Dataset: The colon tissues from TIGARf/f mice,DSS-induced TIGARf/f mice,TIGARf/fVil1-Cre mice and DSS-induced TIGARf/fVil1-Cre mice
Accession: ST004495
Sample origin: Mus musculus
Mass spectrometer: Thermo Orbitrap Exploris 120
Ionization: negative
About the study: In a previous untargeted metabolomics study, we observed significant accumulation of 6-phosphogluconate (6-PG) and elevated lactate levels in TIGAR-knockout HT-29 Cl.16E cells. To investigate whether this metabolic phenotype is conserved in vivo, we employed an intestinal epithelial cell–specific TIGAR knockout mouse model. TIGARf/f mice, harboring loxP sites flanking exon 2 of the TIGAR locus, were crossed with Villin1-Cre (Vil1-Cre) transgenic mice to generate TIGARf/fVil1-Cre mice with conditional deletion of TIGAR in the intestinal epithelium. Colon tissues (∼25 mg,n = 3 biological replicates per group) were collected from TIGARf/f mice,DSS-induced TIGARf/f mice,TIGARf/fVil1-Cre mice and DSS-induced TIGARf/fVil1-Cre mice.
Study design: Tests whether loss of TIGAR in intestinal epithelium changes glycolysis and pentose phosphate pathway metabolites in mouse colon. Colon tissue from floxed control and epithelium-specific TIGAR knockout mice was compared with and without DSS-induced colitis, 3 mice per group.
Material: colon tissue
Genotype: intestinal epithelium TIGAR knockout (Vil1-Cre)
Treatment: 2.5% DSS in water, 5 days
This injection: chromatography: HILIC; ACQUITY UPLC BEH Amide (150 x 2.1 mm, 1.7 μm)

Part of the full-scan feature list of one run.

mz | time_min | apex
135.051 | 2.30 | 1.6e5
304.094 | 2.30 | 7.8e5
129.056 | 2.31 | 1.1e6
191.984 | 2.31 | 3.7e5
357.120 | 2.31 | 1.7e5
747.518 | 2.32 | 2.1e5
210.931 | 2.33 | 2.0e5
72.993 | 2.35 | 5.1e5
221.082 | 2.36 | 4.2e5
174.968 | 2.36 | 2.8e5
72.993 | 2.37 | 4.9e5
176.998 | 2.37 | 2.1e5
593.130 | 2.37 | 8.1e5
119.947 | 2.37 | 4.8e5
298.024 | 2.37 | 2.5e5
277.060 | 2.38 | 2.6e5
407.256 | 2.38 | 2.5e5
149.987 | 2.38 | 2.4e5
204.000 | 2.38 | 1.7e5
301.104 | 2.38 | 1.7e5
912.576 | 2.39 | 2.6e5
333.207 | 2.40 | 4.4e5
433.221 | 2.40 | 3.0e5
351.217 | 2.40 | 1.3e6
264.018 | 2.40 | 1.2e6
222.952 | 2.40 | 5.3e5
315.197 | 2.40 | 3.7e5
301.981 | 2.40 | 2.1e5
112.986 | 2.40 | 4.7e5
237.950 | 2.41 | 3.0e5
913.579 | 2.41 | 1.9e5
219.978 | 2.41 | 1.3e6
119.947 | 2.42 | 4.8e5
240.925 | 2.42 | 2.3e5
236.977 | 2.42 | 2.3e5
244.965 | 2.45 | 6.4e5
455.316 | 2.46 | 3.9e5
916.606 | 2.46 | 2.2e5
238.948 | 2.46 | 2.0e5
328.104 | 2.46 | 1.7e5
119.947 | 2.47 | 4.3e5
79.957 | 2.47 | 3.1e5
215.995 | 2.48 | 8.8e5
167.979 | 2.48 | 4.0e5
914.590 | 2.48 | 1.7e5
203.046 | 2.48 | 1.7e5
278.990 | 2.49 | 1.1e6
411.015 | 2.49 | 2.0e5
876.609 | 2.49 | 1.6e5
373.983 | 2.49 | 1.7e5
309.954 | 2.49 | 1.7e5
251.972 | 2.49 | 1.6e5
172.830 | 2.50 | 7.0e5
291.981 | 2.50 | 4.9e5
268.044 | 2.50 | 3.5e5
297.998 | 2.50 | 3.4e5
174.829 | 2.50 | 3.2e5
265.069 | 2.51 | 3.1e5
212.023 | 2.51 | 1.9e5
170.833 | 2.52 | 1.3e6
134.895 | 2.52 | 8.3e5
136.892 | 2.52 | 2.9e5
281.034 | 2.52 | 2.6e5
168.836 | 2.52 | 8.1e5
124.007 | 2.52 | 4.2e5
276.016 | 2.52 | 2.3e5
303.025 | 2.52 | 1.5e5
223.020 | 2.53 | 4.8e5
463.012 | 2.53 | 3.0e5
195.012 | 2.53 | 2.3e5
169.878 | 2.53 | 2.2e5
363.037 | 2.53 | 1.6e5
893.611 | 2.53 | 4.9e5
853.618 | 2.53 | 3.0e5
317.977 | 2.53 | 2.8e5
283.029 | 2.53 | 2.5e5
346.114 | 2.53 | 1.7e5
153.982 | 2.54 | 1.1e6
80.965 | 2.54 | 6.7e5
387.026 | 2.54 | 3.4e5
359.014 | 2.54 | 1.9e5
970.579 | 2.54 | 1.9e5
276.936 | 2.54 | 1.5e5
299.006 | 2.54 | 1.2e6
890.591 | 2.54 | 1.1e6
888.576 | 2.54 | 8.7e5
287.051 | 2.54 | 5.2e5
316.979 | 2.54 | 2.6e5
392.964 | 2.54 | 2.2e5
398.982 | 2.54 | 2.0e5
974.610 | 2.54 | 1.9e5
480.985 | 2.54 | 1.8e5
369.054 | 2.54 | 1.8e5
169.041 | 2.54 | 1.8e5
305.023 | 2.55 | 6.1e5
852.614 | 2.55 | 5.8e5
381.009 | 2.55 | 5.0e5
894.620 | 2.55 | 3.6e5
271.940 | 2.55 | 2.7e5
393.962 | 2.55 | 2.3e5
972.593 | 2.55 | 2.1e5
873.579 | 2.55 | 1.8e5
217.960 | 2.55 | 9.0e5
79.957 | 2.55 | 4.4e5
906.584 | 2.55 | 1.7e5
120.032 | 2.56 | 4.2e5
382.091 | 2.56 | 2.2e5
892.606 | 2.56 | 9.4e5
167.878 | 2.56 | 2.8e5
875.593 | 2.56 | 1.8e5
246.088 | 2.56 | 1.5e5
409.110 | 2.57 | 8.0e5
850.594 | 2.57 | 4.4e5
409.273 | 2.57 | 4.4e5
950.609 | 2.57 | 4.2e5
139.015 | 2.57 | 1.6e5
946.579 | 2.57 | 6.7e5
319.053 | 2.57 | 2.3e5
948.593 | 2.57 | 6.1e5
849.576 | 2.59 | 6.3e5
848.572 | 2.60 | 3.9e5
862.560 | 2.61 | 4.1e5
96.065 | 2.61 | 1.9e5
169.834 | 2.61 | 1.7e5
445.114 | 2.62 | 2.2e5
855.590 | 2.62 | 1.6e5
847.561 | 2.63 | 7.3e5
869.563 | 2.63 | 5.3e5
851.596 | 2.63 | 5.2e5
826.596 | 2.63 | 4.7e5
187.134 | 2.63 | 2.4e5
863.563 | 2.63 | 2.1e5
189.067 | 2.64 | 1.5e5
287.994 | 2.64 | 1.4e6
867.548 | 2.64 | 6.3e5
86.025 | 2.64 | 5.1e5
844.553 | 2.65 | 1.0e6
854.585 | 2.65 | 2.2e5
174.056 | 2.65 | 1.9e5
928.525 | 2.65 | 1.6e5
841.536 | 2.65 | 4.2e5
172.040 | 2.65 | 3.7e5
925.549 | 2.65 | 3.1e5
998.564 | 2.65 | 2.3e5
938.553 | 2.66 | 1.9e5
922.579 | 2.66 | 1.4e6
242.967 | 2.66 | 9.7e5
93.398 | 2.66 | 5.3e5
898.534 | 2.66 | 1.6e5
871.578 | 2.66 | 4.2e5
211.827 | 2.66 | 1.7e5
213.826 | 2.67 | 2.6e5
180.813 | 2.67 | 2.4e5
258.733 | 2.67 | 2.3e5
212.786 | 2.67 | 2.2e5
234.077 | 2.67 | 1.8e5
223.954 | 2.68 | 1.3e6
216.781 | 2.68 | 3.7e5
176.817 | 2.68 | 2.9e5
208.936 | 2.68 | 2.8e5
190.087 | 2.68 | 2.8e5
260.730 | 2.68 | 2.4e5
224.763 | 2.68 | 2.2e5
218.778 | 2.68 | 2.0e5
266.741 | 2.68 | 2.0e5
862.479 | 2.68 | 1.9e5
260.830 | 2.68 | 1.6e5
206.939 | 2.68 | 4.7e5
178.815 | 2.68 | 4.3e5
214.783 | 2.68 | 3.9e5
172.088 | 2.68 | 3.3e5
222.765 | 2.68 | 3.0e5
916.607 | 2.68 | 2.2e5
262.827 | 2.68 | 1.9e5
839.563 | 2.69 | 9.6e5
227.950 | 2.69 | 5.6e5
920.563 | 2.69 | 2.5e5
215.825 | 2.69 | 1.8e5
268.739 | 2.69 | 1.7e5
860.481 | 2.69 | 1.6e5
162.949 | 2.69 | 1.5e5
113.024 | 2.70 | 1.1e6
87.009 | 2.70 | 1.0e6
816.531 | 2.70 | 9.5e5
828.612 | 2.70 | 1.8e5
423.251 | 2.70 | 1.6e5
827.557 | 2.71 | 3.6e5
115.040 | 2.71 | 5.0e5
217.048 | 2.71 | 3.4e5
93.510 | 2.71 | 2.6e5
837.546 | 2.71 | 1.7e5
87.009 | 2.72 | 1.1e6
71.014 | 2.72 | 8.0e5
263.044 | 2.72 | 4.2e5
184.062 | 2.72 | 4.0e5
1004.582 | 2.72 | 1.7e5
257.139 | 2.72 | 1.6e5
220.920 | 2.72 | 1.6e5
287.089 | 2.72 | 1.5e5
91.055 | 2.73 | 1.7e5
